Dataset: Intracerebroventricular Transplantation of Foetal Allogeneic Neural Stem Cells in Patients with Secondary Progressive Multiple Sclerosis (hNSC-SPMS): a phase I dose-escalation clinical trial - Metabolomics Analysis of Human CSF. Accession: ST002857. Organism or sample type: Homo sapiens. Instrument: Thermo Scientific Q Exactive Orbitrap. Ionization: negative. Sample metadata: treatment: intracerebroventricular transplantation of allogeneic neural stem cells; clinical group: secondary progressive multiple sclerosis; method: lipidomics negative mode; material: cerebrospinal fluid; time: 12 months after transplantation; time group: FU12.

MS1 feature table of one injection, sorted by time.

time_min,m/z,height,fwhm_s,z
0.05,299.1515,8.9e3,7,-
0.05,189.0663,7.8e3,3,-
0.06,144.1019,1.1e4,3,-
0.06,257.1761,6.4e3,2,-
0.06,194.9812,9.7e3,7,-
0.08,231.1138,8.3e3,7,-
0.08,150.0744,9.6e3,5,-
0.08,164.0901,9.5e3,7,-
0.08,177.0856,7.8e3,4,-
0.09,225.1857,8.1e3,3,-
0.09,181.0612,7.2e3,7,-
0.10,184.0095,8.5e3,6,-
0.10,346.0561,6.9e3,4,-
0.10,297.1822,5.9e3,3,-
0.10,308.1982,7.9e3,5,-
0.10,466.1119,7.1e3,3,-
0.10,203.0822,7.1e3,2,-
0.10,227.1035,6.6e3,3,-
0.11,158.8851,6.2e3,2,-
0.11,135.0188,8.5e3,2,-
0.11,130.0861,6.8e3,3,-
0.12,271.2282,9.2e3,7,-
0.12,199.0978,7.9e3,3,-
0.12,182.1009,7.7e3,4,-
0.12,199.0619,7.0e3,3,-
0.12,197.0825,6.6e3,2,-
0.13,257.1406,1.0e4,7,-
0.13,200.1733,7.9e3,2,-
0.13,133.0760,8.8e3,4,-
0.13,225.1355,8.5e3,4,-
0.13,232.1553,8.4e3,5,-
0.13,189.0663,7.6e3,2,-
0.13,172.0508,7.6e3,6,-
0.13,152.0456,7.0e3,4,-
0.14,374.0456,9.4e3,2,-
0.15,226.0288,8.1e3,6,-
0.24,716.7271,1.1e5,6,-
0.24,200.9447,9.1e4,5,-
0.26,770.6907,1.2e5,6,-
0.26,378.8941,1.2e5,6,-
0.26,302.8748,1.2e5,6,-
0.26,656.6873,1.1e5,6,-
0.26,472.7132,1.1e5,5,-
0.26,572.1132,1.1e5,9,-
0.26,320.8840,1.0e5,6,-
0.26,330.8414,1.0e5,6,-
0.26,610.5950,1.0e5,5,-
0.26,645.1317,9.5e4,9,-
0.26,772.6058,9.3e4,5,-
0.28,266.9634,1.2e5,13,-
0.28,818.6975,1.2e5,6,-
0.28,736.6940,1.2e5,6,-
0.28,554.7179,1.1e5,8,-
0.28,818.7791,1.1e5,6,-
0.28,460.8480,1.0e5,11,-
0.28,676.7383,1.0e5,6,-
0.28,474.9962,9.7e4,6,-
0.28,728.9039,8.4e4,6,-
0.28,436.9138,8.1e4,9,-
0.30,314.8102,1.2e5,8,-
0.30,700.7826,1.2e5,8,-
0.30,430.9696,1.1e5,13,-
0.30,506.9377,1.0e5,10,-
0.30,600.9214,9.8e4,10,-
0.30,456.7689,9.3e4,5,-
0.30,449.0306,9.0e4,10,-
0.32,253.0308,1.1e5,8,-
0.32,728.8206,1.0e5,5,-
0.32,518.9169,9.4e4,6,-
0.32,240.9652,8.9e4,7,-
0.32,588.9421,8.3e4,9,-
0.34,486.8915,1.2e5,7,-
0.34,706.8850,7.7e4,5,-
0.34,413.0037,6.9e4,8,-
0.34,200.8888,6.1e4,5,-
0.36,878.8798,1.2e5,5,-
0.36,902.9244,1.1e5,4,-
0.36,510.9358,1.0e5,6,-
0.36,796.8782,9.9e4,4,-
0.36,738.9175,9.6e4,5,-
0.36,674.9426,9.5e4,4,-
0.36,985.0089,9.2e4,4,-
0.36,320.9972,9.1e4,8,-
0.36,706.9678,8.6e4,3,-
0.36,731.0128,8.5e4,4,-
0.36,524.9960,7.9e4,7,-
0.36,594.9759,7.4e4,5,-
0.36,500.9518,7.3e4,6,-
0.36,700.9400,6.3e4,5,-
0.36,568.9207,5.4e4,5,-
0.38,762.9617,1.1e5,5,-
0.38,262.9294,9.5e4,5,-
0.38,442.9929,9.2e4,6,-
0.38,844.9659,9.1e4,5,-
0.38,618.9369,8.5e4,5,-
0.38,860.9967,7.8e4,5,-
0.38,224.9335,7.5e4,6,-
0.38,360.9899,7.4e4,5,-
0.38,926.9679,7.4e4,3,-
0.38,630.9598,7.2e4,4,-
0.38,428.9325,7.0e4,5,-
0.38,712.9630,6.9e4,3,-
0.38,372.9276,5.7e4,6,-
0.38,614.9033,5.6e4,3,-
0.38,402.9171,5.2e4,4,-
0.40,560.9782,1.1e5,6,-
0.40,508.9648,1.1e5,6,-
0.40,642.9814,1.0e5,6,-
0.40,426.9612,9.4e4,6,-
0.40,478.9748,9.1e4,6,-
0.40,724.9845,7.6e4,4,-
0.40,204.9701,7.4e4,4,-
0.40,227.1010,7.3e4,8,-
0.40,176.0821,7.1e4,59,-
0.40,434.9487,7.1e4,4,-
0.40,516.9520,6.7e4,4,-
0.40,344.9584,6.0e4,5,-
0.40,202.0980,5.4e4,44,-
0.40,204.1138,5.1e4,66,-
0.40,600.9714,5.0e4,3,-
0.40,188.0823,4.9e4,44,-
0.40,208.1086,4.5e4,60,-
0.40,306.9554,4.2e4,3,-
0.40,205.1089,4.2e4,46,-
0.40,151.0502,4.1e4,71,-
0.40,249.0232,3.7e4,4,-
0.40,290.9245,3.5e4,3,-
0.41,331.0002,9.1e4,8,-
0.41,314.9689,8.2e4,5,-
0.41,536.9338,6.8e4,7,-
0.41,422.9906,4.5e4,6,-
0.41,635.0012,4.2e4,3,-
0.41,226.0066,4.1e4,4,-
0.41,301.0058,4.0e4,15,-
0.41,282.9580,3.7e4,9,-
0.41,255.1075,3.4e4,6,-
0.41,470.9967,3.1e4,3,-
0.42,224.0315,8.2e4,4,-
0.42,145.0971,5.4e4,13,-
0.42,194.0929,4.2e4,44,-
0.42,203.0933,3.5e4,44,-
0.42,196.1085,2.9e4,49,-
0.42,262.0975,2.6e4,11,-
0.42,247.1200,2.4e4,41,-
0.43,191.0932,3.2e4,39,-
0.43,193.1089,2.4e4,41,-
0.43,280.1668,2.1e4,19,-
0.43,179.0929,2.1e4,58,-
0.43,242.1760,1.0e5,5,-
0.43,529.0379,4.6e4,10,-
0.43,463.0123,4.2e4,11,-
0.43,249.1356,2.5e4,51,-
0.44,299.0064,6.4e4,22,-
0.44,229.1092,3.3e4,45,-
0.44,215.0933,2.7e4,46,-
0.45,220.1089,4.1e4,50,-
0.45,210.1243,3.6e4,79,-
0.45,176.9801,2.9e4,9,-
0.45,235.1199,2.9e4,54,-
0.45,266.1512,2.8e4,47,-
0.45,261.1357,2.6e4,60,-
0.45,258.9841,2.4e4,5,-
0.45,274.1564,1.7e4,39,-
0.45,233.1042,1.7e4,37,-
0.45,231.1249,2.7e4,40,-
0.46,273.1360,2.0e4,52,-
0.47,259.0828,2.0e4,8,-
0.47,192.9579,1.7e4,8,-
0.47,178.9775,1.7e4,6,-
0.47,166.0613,1.3e4,38,-
0.48,179.1012,1.6e4,48,-
0.49,181.0975,7.3e4,112,-
0.49,236.1401,5.8e4,66,-
0.49,166.0977,4.0e4,58,-
0.49,132.0555,3.2e4,49,-
0.49,321.1197,2.8e4,9,-
0.49,207.1245,1.7e4,38,-
0.49,156.0557,1.7e4,44,-
0.49,126.0548,1.4e4,59,-
0.49,241.1094,1.3e4,39,-
0.49,263.1403,1.2e4,3,-
0.49,285.0263,3.2e4,21,-
0.49,178.9719,1.2e4,13,-
0.50,259.1203,1.7e4,34,-
0.50,141.1903,1.1e4,4,-
0.51,217.0979,1.2e4,12,-
0.51,241.0631,1.0e4,13,-
0.51,142.0862,9.4e3,2,-
0.51,209.0666,4.4e4,10,-
0.51,275.1516,2.9e4,50,-
0.51,152.9671,2.3e4,10,-
0.51,289.1671,2.0e4,52,-
0.51,323.9267,1.4e4,4,-
0.51,258.1358,1.4e4,39,-
0.51,185.0998,1.2e4,4,-
0.51,256.1203,1.2e4,28,-
0.51,320.9275,1.2e4,4,-
0.51,293.1623,1.2e4,14,-
0.51,297.1470,1.1e4,3,-
0.51,194.1294,1.1e4,5,-
